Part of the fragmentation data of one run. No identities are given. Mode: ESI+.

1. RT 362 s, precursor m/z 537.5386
strong (>30%): 281.2942 282.2776 299.3039 537.5364
medium (5-30%): 283.2810 284.2857 300.3109 489.8055
weak (<5%): 80.9501

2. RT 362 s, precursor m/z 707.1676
strong (>30%): 707.1680
medium (5-30%): 286.0087 357.0729 371.0949 373.0944
weak (<5%): 200.9488 223.0594 372.0913 373.1233 375.0894 385.2639 431.0757 447.1211 494.2341 539.4086 633.6125 641.4562 644.3878 646.4264 675.4325 677.7661 703.5415

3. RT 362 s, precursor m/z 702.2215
strong (>30%): 223.0614 225.0446 262.2517 299.0624 355.0693 356.0678 359.0307 371.0998 445.1162 500.4818 663.4597
medium (5-30%): 224.0585 266.9939 297.0779 301.0532 341.0128 357.0721 373.1082 430.0901 446.1253 518.4948 664.4722

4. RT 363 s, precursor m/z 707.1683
strong (>30%): 707.1692
medium (5-30%): 355.0696 357.0665 371.0994 431.0915
weak (<5%): 195.0663 216.9184 227.0422 297.0829 299.0800 342.0166 356.0709 361.0225 372.0947 373.1050 374.1003 430.1054 432.0915 445.1111 447.1137 642.4871 665.2527

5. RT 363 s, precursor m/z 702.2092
strong (>30%): 223.0658 299.0601 355.0688 356.0708 357.0701 371.1034 372.1042 429.0862 445.1211 663.4489
medium (5-30%): 224.0624 226.0426 250.2535 281.0490 285.0043 297.0840 341.0112 359.0316 430.0791 446.1228 664.4622 680.5420

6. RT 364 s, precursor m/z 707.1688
strong (>30%): 707.1683
medium (5-30%): 373.1023 447.1300
weak (<5%): 209.0268 223.0668 225.0561 297.0879 355.0601 356.0613 357.0675 361.0237 371.1026 372.1059 429.0818 431.0889 432.0898 445.1238 463.8734 619.4929 642.4138 703.4090 704.5798

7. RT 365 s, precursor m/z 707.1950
strong (>30%): 171.0181 182.1507 206.9539 252.0525 288.0033 300.0844 343.0025 345.2722 355.0807 357.0647 367.1606 421.2025 445.1144 577.3889 594.4369 599.4655 629.3781 646.4294 647.4248 675.3860 704.4125 705.6838

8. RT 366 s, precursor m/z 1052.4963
strong (>30%): 884.6071 885.6133
medium (5-30%): 181.0803 253.0663 264.8535 325.2007 339.0145 365.1159 391.2104 392.9769 399.0388 427.1779 539.0763 564.6000 619.5092 640.4483 655.3421 723.5452 886.6134 889.8925 890.0007 1049.6771

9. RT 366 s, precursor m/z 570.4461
strong (>30%): 119.0872 121.1013 133.0966 147.1186 162.0231 175.1145 185.1338 200.1591 213.1629 232.9875 235.1446 259.2176 313.2701 315.2034 387.2698 409.3226 478.3872 479.3807 567.4522 568.4192 568.5587 570.4418

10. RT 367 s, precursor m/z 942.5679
strong (>30%): 884.6072 885.6168 942.5720
medium (5-30%): 206.9102 254.0880 264.2722 289.1723 339.0232 348.0942 360.8822 560.2672 674.4336 701.2446 721.2711 741.4016 760.5487 771.3110 821.6381 884.0459 928.5444 938.5826 940.5819

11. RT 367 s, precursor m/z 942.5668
strong (>30%): 884.6003 885.6078 942.5760
medium (5-30%): 85.0657 195.0398 264.2686 351.9406 365.7018 417.1281 457.2935 520.5486 556.2689 601.4824 605.3651 641.4053 722.5512 740.3113 807.6096 877.7145 884.5309 889.9467 926.5377

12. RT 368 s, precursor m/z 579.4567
strong (>30%): 559.4753 560.4772 561.4917 579.4644
medium (5-30%): 167.1472 205.1960 211.2123 245.2255 277.1023 277.2117 279.0021 282.2788 282.8121 305.2431 419.3842 523.4568 527.4870 541.4538 543.4705 544.4831 562.4927 577.2848

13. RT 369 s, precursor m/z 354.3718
strong (>30%): 354.3751
medium (5-30%): 80.9516 82.9460 90.9668 125.0991 153.1292 173.0930 242.8624 294.9703 352.1762 352.2427 352.2927
weak (<5%): 214.1927 284.3024

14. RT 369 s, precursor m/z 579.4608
strong (>30%): 541.4540 543.4892 559.4639 560.4768 579.4578
medium (5-30%): 95.0838 134.1098 194.1992 263.2406 277.2117 405.3780 419.3712 435.3422 477.3920 515.5054 521.3331 525.4676 538.5152 544.4823 561.4978 576.4628 577.4785

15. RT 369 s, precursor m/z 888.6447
strong (>30%): 546.5222 884.6052 885.6005 886.6165
medium (5-30%): 158.0672 196.8135 212.1377 262.2522 264.2638 353.2836 355.0648 427.7628 490.8791 547.5325 564.5341 660.4450 719.2507 723.5317 870.6416 871.6412 884.6845 886.4731

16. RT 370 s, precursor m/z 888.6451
strong (>30%): 546.5268 884.6158 885.6011
medium (5-30%): 191.9905 250.2483 262.2481 264.2630 323.0861 355.0759 365.1013 426.1648 547.5265 549.2088 556.4362 565.5605 651.4263 654.7050 721.6038 800.6154 839.0393 870.6409 886.6163

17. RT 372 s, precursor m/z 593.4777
strong (>30%): 310.3097 591.4570 593.4755
medium (5-30%): 80.9534 118.0818 155.1017 242.8429 245.2280 249.0867 263.2387 309.3212 327.3454 337.2362 339.2503 343.2219 348.9056 361.2595 472.4065 481.0661 508.0021 537.4582 558.4381

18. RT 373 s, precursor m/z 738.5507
strong (>30%): 738.5538
medium (5-30%): 597.4686
weak (<5%): 130.0499 133.9885 184.0749 295.2272 321.1094 331.2224 343.2209 370.9567 469.3688 491.2295 570.4121 598.5226 619.4292 620.5045 625.4166 631.7132 659.4336 681.1735 735.4997 736.5499

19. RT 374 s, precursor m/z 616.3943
strong (>30%): 337.1563 339.2456 559.5274
medium (5-30%): 95.0869 99.0431 214.1231 216.9252 271.0769 279.2377 288.9890 290.9248 311.9488 318.2164 331.9489 335.1485 338.2315 341.1971 343.2315 377.8327 544.6477 558.0155 613.4073

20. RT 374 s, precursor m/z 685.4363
strong (>30%): 685.4374
medium (5-30%): 213.0029 250.2406 353.2474 383.9081 415.0997 462.9898 488.4977 500.4511 502.3347 515.1129 523.3726 527.4005 590.9852 623.4116 624.4164 626.4009 629.5479 647.4561 663.1850 667.5335 683.3494

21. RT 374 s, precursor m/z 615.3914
strong (>30%): 240.9897 279.2323 334.1626 337.1631 338.1782 339.2484
medium (5-30%): 142.1359 169.1225 173.1298 211.0048 264.2809 281.1385 282.2424 337.2359 340.1625 340.2534 393.1897 419.0389 569.6520 611.9266 612.4012 613.4825

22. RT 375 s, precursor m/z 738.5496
strong (>30%): 738.5525
weak (<5%): 164.0073 242.2607 299.3090 343.2191 344.7742 350.9159 351.0020 352.1752 368.8090 371.8141 473.1849 484.3022 499.3947 505.1025 522.7433 556.8885 565.3038 579.4503 597.4882 625.4326 735.5054

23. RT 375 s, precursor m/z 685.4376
strong (>30%): 685.4382
medium (5-30%): 344.7779 625.4163
weak (<5%): 170.9972 235.8782 254.8260 341.2030 353.7416 357.2801 404.2916 421.2158 466.6694 509.3900 519.8262 521.0015 616.0181 645.4500 646.9331 647.0087 648.8315 682.9798 683.3611

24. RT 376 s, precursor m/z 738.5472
strong (>30%): 738.5481
medium (5-30%): 317.1996
weak (<5%): 183.0965 207.0979 216.9011 307.1291 331.1041 339.1536 339.1897 344.2303 437.3658 464.8943 531.0524 573.4471 575.4783 595.0828 605.2327 636.2122 663.4765 664.4504 678.9667 701.3893

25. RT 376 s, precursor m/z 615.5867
strong (>30%): 615.5791
medium (5-30%): 90.9776 121.0661 170.9943 187.0000 239.9422 254.0019 291.0888 337.2314 339.2482 364.7976 400.7260 447.1971 447.3858 474.7743 492.5421 497.3610 583.4616 612.4210 613.2971 613.3632 613.4446

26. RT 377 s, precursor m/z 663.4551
strong (>30%): 495.2674 551.3290 607.3915 663.4578
medium (5-30%): 80.9473 383.1413 431.7816 439.2013 440.2040 475.2908 496.2648 552.3312 607.3261 608.3962 609.3943 624.4564 625.4226 625.4730 626.4972 627.4647 661.3749 661.4224

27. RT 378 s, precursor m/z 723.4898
strong (>30%): 685.4376 686.4413
medium (5-30%): 495.2651 607.3903 663.4534 664.4559
weak (<5%): 383.1411 687.4561

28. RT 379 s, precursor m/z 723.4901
strong (>30%): 685.4365
medium (5-30%): 495.2593 607.3898 663.4540 686.4363 687.4430
weak (<5%): 551.3294 664.4688

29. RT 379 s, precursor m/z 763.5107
strong (>30%): 101.0704
medium (5-30%): 101.0133 103.0745 114.0630 147.1012 195.0043 236.0462 320.9258 323.1940 425.0423 427.0441 530.6364 559.8937 587.5479 621.4915 623.4834 625.1529 647.4620 648.4133 693.3856 695.4674 761.4061

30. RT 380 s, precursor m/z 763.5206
strong (>30%): 101.0700
medium (5-30%): 98.0697 235.0740 272.8545 340.1922 353.1862 355.0738 391.9948 416.1365 511.0731 511.3330 557.7687 571.2693 598.4540 601.4905 621.4787 650.4791 727.2585 741.0168 743.5935 761.3580 761.4916

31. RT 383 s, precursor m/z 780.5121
strong (>30%): 356.0735 372.0998 722.5577 723.5510
medium (5-30%): 165.0859 225.0423 241.0934 254.8196 286.7951 299.0668 319.2063 355.0740 371.0932 373.0941 383.8076 445.1192 447.1179 519.1187 617.4869 655.3414 766.6279 778.3619

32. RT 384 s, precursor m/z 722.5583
strong (>30%): 685.4357 722.5544
medium (5-30%): 551.3273 663.4505 664.4578 686.4395

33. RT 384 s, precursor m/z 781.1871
strong (>30%): 781.1877
medium (5-30%): 267.9936 300.0583 301.0568 355.0766 356.0672 357.0750 371.0960 372.1049 431.0812 722.5504 723.5511
weak (<5%): 163.9975 184.0691 266.9952 297.0893 299.0633 304.2617 358.0764 360.0305 373.0948 430.0745

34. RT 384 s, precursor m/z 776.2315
strong (>30%): 223.0603 299.0607 355.0707 371.0990 372.1010
medium (5-30%): 281.0520 284.0473 285.0078 297.0818 341.0059 356.0768 357.0759 359.0265 373.1003 429.0872 430.0747 445.1232 446.1167 503.1088 504.1085 519.1405 722.5569

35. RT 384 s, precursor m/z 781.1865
strong (>30%): 781.1915
medium (5-30%): 297.0836 300.0607 371.0985 372.1033 373.0994 430.0885 445.1260 446.1186 722.5436 723.5513
weak (<5%): 221.0877 225.0416 355.0687 356.0687 357.0656 358.0645 374.1031 429.0752 447.1196 522.1459 724.5505

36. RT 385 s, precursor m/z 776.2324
strong (>30%): 281.0497 355.0692 356.0707 371.1005 372.0977 429.0915
medium (5-30%): 167.0569 223.0620 254.8284 285.0101 299.0573 300.0608 359.0294 360.0348 373.0928 390.1138 431.0801 445.1229 446.1173 503.1043 504.1219 741.2096

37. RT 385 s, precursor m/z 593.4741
strong (>30%): 310.3090 327.3325 593.4734
medium (5-30%): 80.9457 127.1110 174.0924 277.1502 281.2597 282.2442 297.2471 304.1154 308.3001 309.3214 310.3506 311.2924 339.2610 356.8973 358.7379 358.8806 533.4574 590.4290 591.4483

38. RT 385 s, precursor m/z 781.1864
strong (>30%): 781.1843
medium (5-30%): 223.0659 224.0642 281.0501 355.0694 356.0736 357.0701 371.1078 372.1028 373.0990 446.1227 447.1233 448.1154 722.5471
weak (<5%): 225.0456 283.0407 297.0714 360.0138 445.1227 503.1115 505.1020 723.5740

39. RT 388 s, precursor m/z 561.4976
strong (>30%): 559.5182 561.4898
medium (5-30%): 129.0865 129.9873 158.9628 200.8631 223.8854 282.2754 288.8294 304.9789 307.0071 307.2623 309.3003 310.3171 321.2842 344.7642 364.7250 381.2385 439.1962 441.8864 496.2326 545.4916

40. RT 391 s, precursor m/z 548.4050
strong (>30%): 137.0946 173.1358 298.3507 545.4570 546.3528 548.4055
medium (5-30%): 82.9452 115.9620 117.0709 142.0761 206.8934 209.1269 223.1475 264.1752 265.1042 277.1008 346.9372 359.8520 388.8922 413.1806 505.2954 545.3958

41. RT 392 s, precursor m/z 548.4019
strong (>30%): 80.9463 119.0861 131.0768 145.0972 147.0782 147.1142 149.0908 149.1342 155.0852 173.1337 176.1172 189.1290 196.1315 233.1382 239.1797 289.2070 334.2448 421.3968 509.3337 545.4020 545.5087 548.4000

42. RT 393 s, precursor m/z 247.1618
strong (>30%): 124.0869
medium (5-30%): 107.9657 125.0927 148.0854 173.1006 190.0393 200.0323 206.1435 231.1210
weak (<5%): 232.8593

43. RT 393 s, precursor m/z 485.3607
strong (>30%): 485.3613
medium (5-30%): 80.9491 129.0873 186.0292 198.8540 203.0290 206.8881 219.0646 228.2336 284.8221 338.4045 361.1618 379.3261 429.9163 430.3378 443.3457 443.3816 444.3808 447.2058 467.3550 468.3594 483.3860

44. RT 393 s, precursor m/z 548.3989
strong (>30%): 197.1255 252.1854 548.3993
medium (5-30%): 83.0496 107.0497 119.0871 129.0690 131.0864 132.9876 157.0988 171.1121 187.1497 196.8641 207.1137 219.1738 231.1664 241.1922 309.2250 374.2900 456.3351 502.6909 509.9086

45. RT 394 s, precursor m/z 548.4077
strong (>30%): 121.1027 131.0845 133.0632 133.1033 138.1102 161.0924 198.1370 199.1450 202.8703 209.1290 228.1505 233.1267 247.1470 248.8780 254.1921 257.1938 277.2759 324.1272 457.3505 476.6910 546.5251 548.3998

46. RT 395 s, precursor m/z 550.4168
strong (>30%): 119.0856 147.1159 159.1171 173.1299 458.3582 548.4109 550.4178
medium (5-30%): 95.0891 121.0986 135.1145 161.1326 175.1476 183.1255 185.1277 187.1489 199.1436 269.2179 331.2459 332.2316 337.2421 349.0281 459.3546

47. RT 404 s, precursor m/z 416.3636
strong (>30%): 80.9472 151.0746 416.3619
medium (5-30%): 82.9446 90.9777 107.9698 123.0777 152.0774 152.1061 165.0865 184.8873 190.9110 191.1080 193.1056 202.0770 205.1223 236.9297 243.9390 255.0600 302.8882 317.2465 375.1585

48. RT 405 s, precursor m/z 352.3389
strong (>30%): 329.3216 330.3255 352.3347
medium (5-30%): 76.0291 81.0717 93.0370 99.0614 116.9748 125.1336 128.0984 171.1508 236.2092 347.3411
weak (<5%): 75.0441 101.0807 140.9741 147.1181 177.1600 259.2496 277.1432 318.2045 331.3291

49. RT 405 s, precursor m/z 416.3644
strong (>30%): 416.3630
medium (5-30%): 80.9488 82.9459 150.0621 151.0749 191.1058
weak (<5%): 132.9834 136.0498 152.0568 152.0790 177.0885 190.9010 192.1100 206.1313 213.9808 233.8715 244.8579 260.1650 288.8226 307.8727 379.2941 383.0046

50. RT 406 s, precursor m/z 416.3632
strong (>30%): 416.3648
medium (5-30%): 80.9484 119.0871 151.0738 165.0930 191.1070 191.1332 192.1082 212.9694 229.0722 235.0373 245.9528 414.4014
weak (<5%): 177.0737 190.8999 213.0101 233.2296 347.1359 374.2939 414.2681

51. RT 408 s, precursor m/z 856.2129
strong (>30%): 856.2084
medium (5-30%): 226.0634 231.9715 238.8538 240.8573 267.9987 297.0771 326.9787 355.0691 356.0663 356.9082 357.0789 358.0749 371.1010 372.0989 373.0970 430.0919 433.0843 456.7988 461.3506 715.4359 812.0081

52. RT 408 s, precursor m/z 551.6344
strong (>30%): 551.6330
medium (5-30%): 146.0946 156.9950 173.1310 175.0334 192.1521 195.1020 223.0964 227.1276 259.1216 296.9880 298.3550 299.3001 311.3257 362.2624 368.2031 402.3009 423.2359 459.3487 467.7507 510.7667 549.2174

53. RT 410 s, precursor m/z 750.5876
strong (>30%): 750.5903
medium (5-30%): 87.0527 163.9097 165.0166 215.0165 218.0225 254.8269 295.0177 311.8377 323.1441 401.7554 417.9221 418.7700 434.9881 494.0915 515.1550 534.3431 581.2271 710.4037 747.4880 748.4617 748.5923

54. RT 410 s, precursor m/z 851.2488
strong (>30%): 355.0675 356.0611 357.0656 371.0923 372.1065 373.1080 429.0941 431.0919 445.1338
medium (5-30%): 80.9491 228.0261 266.0735 282.0444 282.9691 285.0078 295.1017 299.0549 341.0108 359.0342 399.0441 447.1144 519.9868

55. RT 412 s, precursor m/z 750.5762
strong (>30%): 750.5817
medium (5-30%): 124.1180 216.8723 226.9463 281.9937 284.8236 299.1502 310.8602 368.8857 371.9282 411.1814 439.0068 441.8387 496.0504 518.6270 537.3529 589.0275 639.8828 669.0237 692.4138 700.4487 701.9781

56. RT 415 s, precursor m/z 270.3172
strong (>30%): 270.3145
medium (5-30%): 134.0166 139.9745 158.1879 186.2227

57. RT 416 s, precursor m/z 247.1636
strong (>30%): 124.0856
medium (5-30%): 80.9479 125.0896 189.1106 247.1636
weak (<5%): 135.9711 205.1152 206.1227 206.1433

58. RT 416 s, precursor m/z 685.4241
strong (>30%): 135.1212 158.9642 179.9738 283.1087 288.8316 290.9625 316.8539 319.1817 352.8950 385.1451 402.7993 403.0150 439.1966 450.7251 469.7155 519.2419 548.9800 573.4904 585.5322 619.5190 647.4565 683.4126

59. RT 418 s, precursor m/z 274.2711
strong (>30%): 234.9651 255.2542 256.2640

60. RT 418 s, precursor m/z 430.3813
strong (>30%): 165.0908 430.3789
medium (5-30%): 164.0829 191.1025 233.1475
weak (<5%): 123.1183 131.0874 163.1096 166.0987 167.0773 205.1228 219.1336 247.1658 261.1937 276.2124 288.8868 303.2336 331.2677 401.3659

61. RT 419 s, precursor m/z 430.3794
strong (>30%): 165.0905 430.3794
medium (5-30%): 164.0819 166.0944 205.1208
weak (<5%): 137.0962 163.1112 175.1095 219.1384

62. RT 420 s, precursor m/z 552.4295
strong (>30%): 550.6281
medium (5-30%): 76.0408 119.0844 121.1048 142.9341 143.0834 189.1699 207.1203 241.1976 281.3103 283.1231 283.2734 298.3508 315.3020 367.3011 458.3571 460.3687 462.3717 483.4409 527.2774 532.5220 552.4271

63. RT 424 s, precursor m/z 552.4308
strong (>30%): 460.3662 550.6298
medium (5-30%): 142.9397 439.1514 446.3395 460.8376 461.3676 490.3670 550.3193 550.7386 552.4325
weak (<5%): 81.0713 119.0822 177.1613 219.1806 225.1648 243.2077 250.1703 311.2648 346.2604 382.3181 506.2293

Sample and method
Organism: Homo sapiens
Mass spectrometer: maXis
Study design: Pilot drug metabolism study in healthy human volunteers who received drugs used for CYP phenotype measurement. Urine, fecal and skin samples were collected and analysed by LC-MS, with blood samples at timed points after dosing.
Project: DrugMetabolism
